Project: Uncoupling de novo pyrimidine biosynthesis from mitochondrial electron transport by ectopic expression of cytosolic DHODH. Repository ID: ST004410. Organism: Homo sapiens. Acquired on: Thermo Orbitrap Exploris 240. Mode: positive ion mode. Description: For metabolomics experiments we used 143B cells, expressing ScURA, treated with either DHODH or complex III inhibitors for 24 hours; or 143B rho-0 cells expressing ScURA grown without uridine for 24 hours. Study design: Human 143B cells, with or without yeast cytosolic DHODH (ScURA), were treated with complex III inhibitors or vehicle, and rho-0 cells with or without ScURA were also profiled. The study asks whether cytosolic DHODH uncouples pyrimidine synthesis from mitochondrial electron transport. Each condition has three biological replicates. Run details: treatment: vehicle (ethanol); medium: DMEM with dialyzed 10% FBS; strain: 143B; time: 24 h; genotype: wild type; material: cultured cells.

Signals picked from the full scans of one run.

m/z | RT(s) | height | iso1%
386.254 | 81 | 2.8e5 | -
270.243 | 81 | 2.8e5 | -
496.304 | 81 | 2.7e5 | -
341.316 | 81 | 2.5e5 | -
300.217 | 81 | 2.5e5 | -
311.180 | 81 | 2.4e5 | -
329.154 | 81 | 2.4e5 | -
413.254 | 81 | 2.3e5 | -
316.212 | 81 | 2.3e5 | -
209.190 | 81 | 2.2e5 | -
263.237 | 81 | 1.9e5 | -
249.206 | 81 | 1.8e5 | -
283.191 | 81 | 1.8e5 | -
253.216 | 81 | 1.7e5 | -
360.330 | 81 | 1.6e5 | -
159.065 | 81 | 1.6e5 | -
480.345 | 81 | 1.5e5 | -
536.270 | 81 | 1.5e5 | -
389.301 | 81 | 1.5e5 | -
428.265 | 81 | 1.4e5 | -
218.121 | 81 | 1.4e5 | -
205.086 | 81 | 1.3e5 | -
233.190 | 81 | 1.3e5 | -
356.280 | 81 | 1.3e5 | -
524.371 | 81 | 1.3e5 | -
223.097 | 81 | 1.1e5 | -
466.329 | 81 | 8.8e4 | -
522.356 | 82 | 8.9e5 | 42
267.196 | 82 | 2.8e5 | -
155.047 | 82 | 1.6e5 | -
408.324 | 82 | 1.4e5 | -
327.078 | 82 | 1.3e5 | -
255.196 | 82 | 1.3e5 | -
293.211 | 82 | 1.2e5 | -
191.179 | 82 | 1.2e5 | -
285.206 | 82 | 1.1e5 | -
255.232 | 82 | 1.1e5 | -
101.052 | 82 | 8.1e4 | -
316.285 | 83 | 1.1e6 | 19
249.185 | 83 | 2.9e5 | -
522.320 | 83 | 2.9e5 | -
253.180 | 83 | 2.8e5 | -
213.149 | 83 | 2.6e5 | -
324.217 | 83 | 2.5e5 | -
237.185 | 83 | 2.5e5 | -
251.201 | 83 | 2.3e5 | -
225.185 | 83 | 2.0e5 | -
235.154 | 83 | 1.8e5 | -
361.343 | 83 | 1.7e5 | -
236.113 | 83 | 1.7e5 | -
258.206 | 83 | 1.6e5 | -
286.202 | 83 | 1.5e5 | -
177.055 | 83 | 1.5e5 | -
503.297 | 83 | 1.5e5 | -
186.185 | 83 | 1.4e5 | -
191.128 | 83 | 1.4e5 | -
311.222 | 83 | 1.3e5 | -
480.309 | 83 | 1.2e5 | -
369.079 | 83 | 1.2e5 | -
171.138 | 83 | 1.2e5 | -
334.236 | 83 | 1.0e5 | -
341.196 | 84 | 1.1e6 | -
163.075 | 84 | 1.0e6 | 14
239.128 | 84 | 9.0e5 | 16
328.248 | 84 | 7.4e5 | 23
691.187 | 84 | 7.3e5 | 33
225.149 | 84 | 6.5e5 | -
191.164 | 84 | 5.5e5 | -
162.038 | 84 | 5.3e5 | -
114.037 | 84 | 4.7e5 | -
195.138 | 84 | 4.6e5 | -
434.339 | 84 | 4.2e5 | 38
101.060 | 84 | 2.9e5 | -
329.244 | 84 | 2.5e5 | -
224.186 | 84 | 2.3e5 | -
277.216 | 84 | 2.2e5 | -
360.238 | 84 | 2.1e5 | -
298.201 | 84 | 2.0e5 | -
379.070 | 84 | 2.0e5 | -
339.264 | 84 | 2.0e5 | -
241.180 | 84 | 1.8e5 | -
256.191 | 84 | 1.8e5 | -
274.201 | 84 | 1.6e5 | -
338.267 | 84 | 1.6e5 | -
269.175 | 84 | 1.5e5 | -
354.263 | 84 | 1.5e5 | -
333.283 | 84 | 1.5e5 | -
213.185 | 84 | 1.4e5 | -
251.164 | 84 | 1.4e5 | -
340.212 | 84 | 1.3e5 | -
219.174 | 84 | 1.3e5 | -
83.777 | 84 | 1.3e5 | -
238.180 | 84 | 1.2e5 | -
528.272 | 84 | 1.2e5 | -
355.259 | 84 | 1.1e5 | -
105.034 | 84 | 9.7e4 | -
292.227 | 85 | 1.0e6 | 21
373.062 | 85 | 8.3e5 | 24
161.046 | 85 | 7.9e5 | -
496.340 | 85 | 7.6e5 | 25
